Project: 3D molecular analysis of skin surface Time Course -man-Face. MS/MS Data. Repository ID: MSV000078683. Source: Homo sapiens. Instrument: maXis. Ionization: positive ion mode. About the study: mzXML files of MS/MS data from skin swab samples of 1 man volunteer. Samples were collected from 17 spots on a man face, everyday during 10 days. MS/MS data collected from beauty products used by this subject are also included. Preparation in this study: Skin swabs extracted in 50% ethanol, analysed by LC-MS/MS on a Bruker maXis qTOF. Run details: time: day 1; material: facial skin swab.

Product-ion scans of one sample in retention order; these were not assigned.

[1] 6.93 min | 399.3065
  399.306/100%
  397.305/8%
  397.257/9%
  397.198/7%
  397.000/6%
  396.159/4%
  353.206/9%
  328.955/2%
  328.179/1%
  322.721/7%
  311.294/5%
  310.269/10%
  284.721/14%
  281.236/4%
  265.181/7%
  215.179/9%
  212.171/9%
  165.158/9%
  138.046/2%

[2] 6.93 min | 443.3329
  443.334/100%
  440.368/7%
  426.315/7%
  409.271/12%
  403.250/12%
  403.178/10%
  402.782/14%
  396.274/9%
  383.300/5%
  382.696/11%
  346.195/12%
  338.301/10%
  297.180/9%
  293.258/5%
  291.189/6%
  285.330/12%
  285.219/4%
  161.124/7%
  122.946/3%
  113.072/10%

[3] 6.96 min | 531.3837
  531.385/100%
  529.351/15%
  529.178/4%
  529.064/5%
  528.822/6%
  528.312/6%
  528.055/5%
  527.815/5%
  525.303/4%
  518.732/4%
  513.059/7%
  497.526/6%
  483.212/4%
  464.308/4%
  432.307/5%
  414.271/4%
  413.259/5%
  397.291/5%
  387.191/4%
  385.172/4%
  369.233/6%
  364.206/4%
  326.983/5%
  324.236/5%
  321.229/4%
  313.215/4%
  255.232/5%
  250.170/4%
  239.154/5%
  233.117/4%
  210.118/6%
  172.032/5%
  133.080/4%
  111.077/6%
  111.039/4%
  79.928/4%

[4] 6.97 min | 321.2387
  321.239/100%
  319.277/8%
  319.220/14%
  319.156/8%
  318.698/6%
  318.058/2%
  308.131/7%
  303.242/5%
  292.862/5%
  287.162/8%
  285.754/9%
  262.246/2%
  262.108/5%
  218.900/8%
  217.105/9%
  203.084/5%
  201.162/8%
  153.854/7%
  136.081/5%
  134.879/5%
  133.103/9%
  121.097/2%

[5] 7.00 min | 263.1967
  263.198/100%
  261.181/18%
  261.149/13%
  261.109/18%
  243.243/6%
  241.112/16%
  222.184/19%
  207.805/10%
  202.166/20%
  193.159/16%
  117.069/12%
  74.882/15%

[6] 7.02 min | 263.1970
  263.200/100%
  261.133/89%
  261.107/57%
  241.749/13%
  227.895/30%
  203.072/33%
  195.159/27%
  190.977/36%
  187.773/29%

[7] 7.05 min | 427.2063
  427.211/100%
  425.351/6%
  425.297/6%
  424.764/6%
  424.284/5%
  420.774/6%
  420.268/7%
  414.725/7%
  389.210/5%
  385.181/9%
  379.297/6%
  375.655/8%
  344.904/7%
  333.192/5%
  329.692/8%
  325.312/6%
  325.186/7%
  323.273/6%
  312.194/8%
  311.193/6%
  279.920/5%
  278.274/5%
  254.156/5%
  227.184/9%
  224.066/8%
  211.210/7%
  144.992/5%
  142.939/6%
  142.078/7%
  140.064/5%

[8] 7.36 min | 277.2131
  277.213/100%
  275.158/16%
  261.232/4%
  249.857/2%
  237.212/19%
  231.079/18%
  221.126/17%

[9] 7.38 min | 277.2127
  277.215/100%
  273.138/21%
  261.242/24%
  237.114/21%
  231.091/24%
  221.156/33%
  145.097/25%

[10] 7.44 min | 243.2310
  243.230/100%
  241.208/6%
  241.100/5%
  236.043/7%
  228.211/10%
  226.186/10%
  224.230/5%
  223.209/7%
  207.948/3%
  205.194/10%
  201.181/8%
  191.173/9%
  187.162/8%
  175.026/8%
  173.143/10%
  171.140/7%
  167.147/8%
  159.132/8%
  153.126/5%
  139.111/10%
  128.988/6%
  118.880/4%
  117.093/9%
  103.071/9%
  98.123/11%
  97.102/9%
  97.073/8%
  95.086/11%
  92.059/8%
  91.055/10%

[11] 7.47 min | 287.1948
  287.193/100%
  285.280/43%
  262.243/54%
  245.131/40%
  244.241/87%
  227.112/31%
  223.209/88%
  214.168/32%

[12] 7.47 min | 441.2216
  441.223/100%
  439.316/9%
  439.096/6%
  438.792/14%
  438.337/10%
  438.285/15%
  434.736/4%
  392.764/5%
  373.210/11%
  371.182/11%
  367.266/10%
  362.271/8%
  350.787/13%
  343.309/10%
  319.790/14%
  305.193/11%
  274.324/7%
  249.158/9%
  195.125/7%
  173.125/10%
  162.134/8%
  161.094/12%
  142.936/12%

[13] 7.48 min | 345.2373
  345.238/100%
  343.652/5%
  342.793/7%
  329.211/8%
  325.355/8%
  322.243/14%
  311.252/3%
  299.197/8%
  285.071/12%
  277.140/10%
  244.039/7%
  240.234/11%
  233.062/6%
  163.037/3%
  161.210/8%
  112.986/11%
  100.085/10%

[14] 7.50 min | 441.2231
  441.223/100%
  439.319/18%
  439.179/11%
  438.775/15%
  438.317/11%
  411.909/10%
  387.136/9%
  384.896/8%
  384.185/10%
  342.123/18%
  337.990/5%
  326.232/15%
  323.885/7%
  307.067/9%
  206.127/18%
  175.153/10%
  175.034/12%
  157.067/17%
  142.936/14%

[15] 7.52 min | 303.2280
  303.230/100%
  301.294/18%
  301.139/15%
  285.058/21%
  284.262/14%
  261.248/29%
  261.174/16%
  260.246/26%
  259.251/18%
  256.216/23%
  245.059/14%
  240.232/14%
  238.228/21%
  237.222/24%
  227.094/13%
  220.212/17%
  209.012/17%
  163.141/27%
  139.149/14%
  135.120/27%
  123.116/23%

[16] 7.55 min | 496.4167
  496.422/56%
  493.654/8%
  484.319/8%
  482.320/7%
  480.464/8%
  480.385/20%
  480.027/14%
  479.792/11%
  479.393/100%
  437.067/11%
  435.363/8%
  409.388/7%
  387.167/9%
  362.911/7%
  355.834/7%
  330.864/7%
  329.663/7%
  329.338/10%
  309.236/7%
  285.283/7%
  283.174/33%
  273.178/7%
  263.256/12%
  255.232/7%
  245.066/9%
  226.955/19%
  221.136/9%
  216.150/9%
  203.101/9%
  201.126/8%
  194.115/9%
  177.114/15%
  177.094/10%
  134.090/9%
  133.088/15%
  111.121/8%

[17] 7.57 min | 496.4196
  496.420/63%
  494.543/14%
  481.391/39%
  480.424/19%
  480.384/21%
  480.281/28%
  480.036/39%
  479.390/100%
  461.375/20%
  460.277/26%
  440.348/25%
  428.332/16%
  420.504/14%
  400.274/25%
  384.173/24%
  374.098/18%
  367.155/26%
  353.835/22%
  329.312/44%
  305.242/22%
  289.924/26%
  286.282/19%
  284.168/16%
  283.172/25%
  265.168/22%
  262.150/16%
  261.181/21%
  239.154/20%
  226.947/24%
  211.097/30%
  204.180/32%
  201.145/24%
  201.089/14%
  161.147/18%
  158.969/18%
  133.094/17%

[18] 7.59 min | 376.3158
  376.318/100%
  374.314/13%
  374.271/5%
  361.181/16%
  354.832/4%
  341.023/10%
  315.770/15%
  298.798/17%
  287.047/10%
  263.987/11%
  231.052/17%
  211.138/7%
  202.993/15%
  158.969/12%
  145.945/13%

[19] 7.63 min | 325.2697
  325.271/100%
  323.266/3%
  311.291/3%
  307.269/3%
  299.959/3%
  294.906/3%
  284.215/3%
  281.240/2%
  279.233/5%
  274.776/3%
  267.260/3%
  262.982/4%
  257.735/2%
  243.905/3%
  237.215/3%
  219.219/2%
  217.208/3%
  203.958/3%
  200.917/2%
  195.139/3%
  194.934/4%
  176.126/3%
  167.175/2%
  167.139/3%
  155.148/3%
  146.817/3%
  145.097/3%
  127.072/2%
  125.094/3%
  121.001/3%
  90.074/3%
  84.921/3%

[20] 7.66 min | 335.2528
  335.256/100%
  333.301/3%
  333.273/4%
  333.233/12%
  333.161/3%
  332.956/2%
  330.176/4%
  324.222/4%
  323.942/3%
  319.324/3%
  319.196/3%
  313.870/1%
  310.768/4%
  306.185/3%
  298.836/4%
  292.233/5%
  291.274/1%
  267.133/4%
  223.194/3%
  221.867/2%
  221.108/5%
  220.195/3%
  198.061/3%
  186.170/5%
  175.113/3%
  170.124/3%
  153.023/4%
  143.003/3%
  132.991/2%
  96.122/5%

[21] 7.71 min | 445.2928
  445.294/100%
  443.337/22%
  443.330/35%
  443.294/39%
  443.222/29%
  443.185/21%
  442.330/25%
  438.738/15%
  434.031/6%
  424.440/3%
  406.238/28%
  369.972/31%
  340.314/21%
  333.243/22%
  313.213/24%
  303.156/9%
  297.949/4%
  294.931/26%
  273.126/24%
  259.027/22%
  160.113/14%

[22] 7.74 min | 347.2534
  347.254/100%
  345.736/1%
  345.285/4%
  345.236/30%
  342.200/1%
  333.268/4%
  332.208/5%
  317.239/4%
  301.210/3%
  284.004/6%
  271.221/6%
  232.971/3%
  148.005/4%
  123.077/4%
  100.867/6%

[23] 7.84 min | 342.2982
  340.402/81%
  340.343/44%
  325.269/39%
  304.304/39%
  304.161/22%
  303.318/6%
  303.235/53%
  302.213/45%
  301.251/39%
  301.207/100%
  300.255/100%
  283.264/38%
  282.239/48%
  275.277/38%
  269.245/54%
  240.238/40%
  235.243/59%
  232.115/55%
  221.230/30%
  211.204/52%
  151.150/25%
  132.103/92%

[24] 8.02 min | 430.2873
  430.289/100%
  428.297/8%
  427.360/6%
  427.332/6%
  427.270/4%
  424.768/2%
  411.372/9%
  410.303/11%
  389.780/6%
  389.199/5%
  377.722/10%
  361.268/8%
  348.250/6%
  319.274/5%
  317.211/6%
  316.227/5%
  315.227/5%
  226.951/17%
  177.110/7%
  158.959/9%
  149.080/6%
  146.190/2%
  113.005/6%

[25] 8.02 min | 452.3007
  452.304/100%
  449.200/5%
  449.006/3%
  442.326/6%
  441.798/5%
  435.330/4%
  431.890/3%
  414.276/3%
  409.159/3%
  407.217/4%
  386.221/6%
  385.228/3%
  383.296/5%
  383.242/6%
  383.215/3%
  382.288/3%
  381.308/5%
  380.873/3%
  369.141/5%
  363.162/3%
  355.263/7%
  339.168/7%
  338.257/4%
  333.181/5%
  315.224/5%
  219.855/4%
  135.092/3%

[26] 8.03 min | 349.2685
  349.270/100%
  347.259/4%
  347.185/5%
  347.118/5%
  345.218/2%
  345.067/1%
  337.986/4%
  331.331/16%
  306.244/3%
  226.965/2%
  201.880/1%
  199.152/4%
  123.105/4%
  120.147/4%

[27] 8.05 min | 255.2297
  253.170/34%
  253.141/33%
  239.197/47%
  236.248/40%
  235.253/37%
  231.043/24%
  219.210/26%
  210.193/36%
  209.193/56%
  191.181/100%
  189.967/20%
  189.164/32%
  187.075/4%
  153.124/32%
  149.138/28%
  145.100/28%
  144.099/40%
  139.972/20%
  136.119/40%
  135.115/44%
  124.119/35%
  121.969/20%
  121.098/44%
  112.080/29%
  111.117/73%
  109.102/39%
  107.090/43%
  93.066/43%

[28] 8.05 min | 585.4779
  583.572/21%
  583.528/23%
  569.688/39%
  569.490/39%
  568.486/100%
  565.530/33%
  562.642/41%
  551.481/49%
  550.476/46%
  548.391/55%
  548.335/37%
  529.397/32%
  520.297/36%
  515.144/23%
  514.146/18%
  451.205/16%
  415.788/34%
  385.313/39%
  379.945/44%
  353.237/19%
  328.244/40%
  315.230/85%
  315.119/33%
  312.278/30%
  312.250/31%
  301.187/18%
  282.269/26%
  281.263/37%
  266.242/28%
  258.179/23%
  250.255/39%
  249.148/34%

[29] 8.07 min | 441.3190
  441.317/100%
  439.316/20%
  439.280/27%
  438.350/22%
  408.266/46%
  399.793/23%
  375.177/13%
  367.232/6%
  332.274/23%
  331.190/23%
  327.232/29%
  322.122/33%
  306.896/22%
  293.278/15%
  226.956/7%
  218.936/17%
  179.187/19%
  176.036/18%

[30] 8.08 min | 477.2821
  477.283/36%
  475.362/18%
  475.324/19%
  475.269/11%
  474.828/6%
  474.301/10%
  465.991/15%
  458.298/14%
  450.395/15%
  401.689/6%
  399.884/3%
  399.057/3%
  398.707/4%
  398.327/26%
  397.440/11%
  397.385/11%
  397.328/100%
  395.008/8%
  392.216/12%
  386.346/6%
  369.107/3%
  319.060/9%
  312.169/12%
  298.341/4%
  281.237/14%
  280.260/6%
  200.954/15%
  102.857/5%

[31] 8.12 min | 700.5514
  700.547/100%
  698.661/16%
  698.598/10%
  696.622/23%
  691.441/17%
  684.556/15%
  672.595/19%
  668.966/12%
  668.482/17%
  666.909/20%
  664.418/24%
  635.242/11%
  633.373/11%
  626.728/24%
  586.326/11%
  567.885/10%
  566.904/12%
  565.431/16%
  498.882/17%
  497.216/25%
  443.252/14%
  430.918/17%
  429.330/20%
  405.264/15%
  373.283/13%
  363.925/16%
  362.927/22%
  333.214/15%
  313.320/19%
  291.217/21%
  226.959/17%
  158.967/18%

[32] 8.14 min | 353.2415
  353.241/100%
  351.273/3%
  351.186/9%
  332.322/11%
  331.307/7%
  331.157/9%
  316.233/10%
  315.236/5%
  315.148/4%
  313.293/14%
  312.271/3%
  311.895/5%
  307.262/7%
  305.249/8%
  286.164/9%
  278.829/7%
  265.246/9%
  227.079/4%
  223.063/4%
  111.115/4%
  111.060/5%

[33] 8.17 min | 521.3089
  521.307/15%
  519.471/12%
  519.372/9%
  518.701/11%
  518.345/12%
  517.821/10%
  507.457/4%
  507.410/8%
  506.686/13%
  485.314/7%
  475.391/8%
  455.499/7%
  453.335/3%
  446.786/11%
  445.260/8%
  445.206/6%
  443.361/9%
  442.413/4%
  442.364/19%
  442.162/6%
  442.083/7%
  441.356/100%
  439.284/8%
  435.961/9%
  428.879/11%
  395.221/4%
  361.041/9%
  360.795/11%
  342.222/11%
  308.691/2%
  297.197/5%
  282.132/10%
  114.979/5%

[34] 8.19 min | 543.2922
  543.295/100%
  541.510/10%
  539.104/7%
  538.758/5%
  538.689/9%
  524.842/11%
  522.415/7%
  521.015/13%
  514.552/8%
  509.266/14%
  489.475/12%
  482.341/8%
  478.220/12%
  472.890/10%
  464.380/7%
  463.399/10%
  463.339/9%
  439.337/12%
  427.307/7%
  424.358/9%
  423.354/7%
  419.326/10%
  367.285/11%
  306.167/11%
  291.152/10%
  271.992/12%
  270.000/5%
  269.964/9%
  261.216/12%
  254.089/16%
  144.927/10%
  142.937/21%
  123.050/9%

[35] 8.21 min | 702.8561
  700.496/19%
  672.453/21%
  671.443/27%
  670.799/25%
  670.434/26%
  669.402/23%
  662.587/27%
  658.438/21%
  651.923/29%
  638.380/19%
  633.351/25%
  631.339/23%
  630.744/26%
  628.836/23%
  583.009/31%
  567.908/23%
  541.385/21%
  499.904/42%
  498.897/27%
  479.256/30%
  477.154/19%
  430.912/100%
  429.700/23%
  377.242/21%
  372.410/27%
  371.182/23%
  362.924/30%
  349.182/32%
  329.247/33%
  291.240/20%
  280.109/25%
  277.182/24%
  264.294/19%
  263.053/23%
  226.951/73%
  221.049/33%

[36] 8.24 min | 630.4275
  630.436/59%
  628.377/31%
  628.063/35%
  611.426/33%
  610.693/38%
  609.390/37%
  604.732/30%
  584.389/34%
  552.383/39%
  551.385/74%
  539.377/44%
  513.401/37%
  512.391/75%
  511.391/100%
  507.365/39%
  499.330/40%
  490.889/32%
  464.325/36%
  463.335/56%
  448.470/49%
  423.190/50%
  309.124/37%
  289.832/31%
  279.201/33%
  244.125/36%
  239.088/34%
  235.130/44%
  226.946/36%
  222.095/30%
  199.973/32%
  199.079/39%
  187.920/37%
  177.057/37%
  142.936/57%
  135.986/41%

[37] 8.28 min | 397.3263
  397.326/100%
  395.317/8%
  395.241/5%
  391.891/3%
  379.271/11%
  356.176/8%
  355.192/10%
  354.285/12%
  351.015/9%
  331.240/10%
  322.701/9%
  319.313/9%
  279.281/8%
  151.146/14%

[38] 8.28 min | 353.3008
  353.299/100%
  349.897/14%
  349.320/18%
  333.308/13%
  332.299/34%
  331.306/17%
  327.030/4%
  318.077/28%
  313.927/5%
  313.300/23%
  312.022/29%
  307.277/20%
  295.276/17%
  292.168/26%
  267.250/21%
  218.918/27%
  199.020/7%
  139.154/24%
  135.053/18%
  131.040/18%
  99.064/17%

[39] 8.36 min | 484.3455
  482.788/21%
  482.551/20%
  482.446/21%
  482.369/32%
  482.286/26%
  482.258/22%
  481.757/33%
  481.366/100%
  481.260/32%
  480.761/24%
  467.995/21%
  463.472/18%
  430.291/21%
  430.018/23%
  429.907/7%
  429.267/17%
  413.308/16%
  412.851/29%
  371.163/21%
  347.281/16%
  328.327/20%
  313.232/20%
  289.229/22%
  233.179/31%
  231.195/32%
  226.947/17%
  159.137/24%

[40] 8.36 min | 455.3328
  455.335/100%
  453.322/10%
  452.793/3%
  413.259/13%
  388.865/5%
  387.971/10%
  383.203/8%
  362.931/8%
  345.281/7%
  318.169/9%
  317.207/7%
  273.198/10%
  227.061/13%
  192.120/17%
  98.074/5%
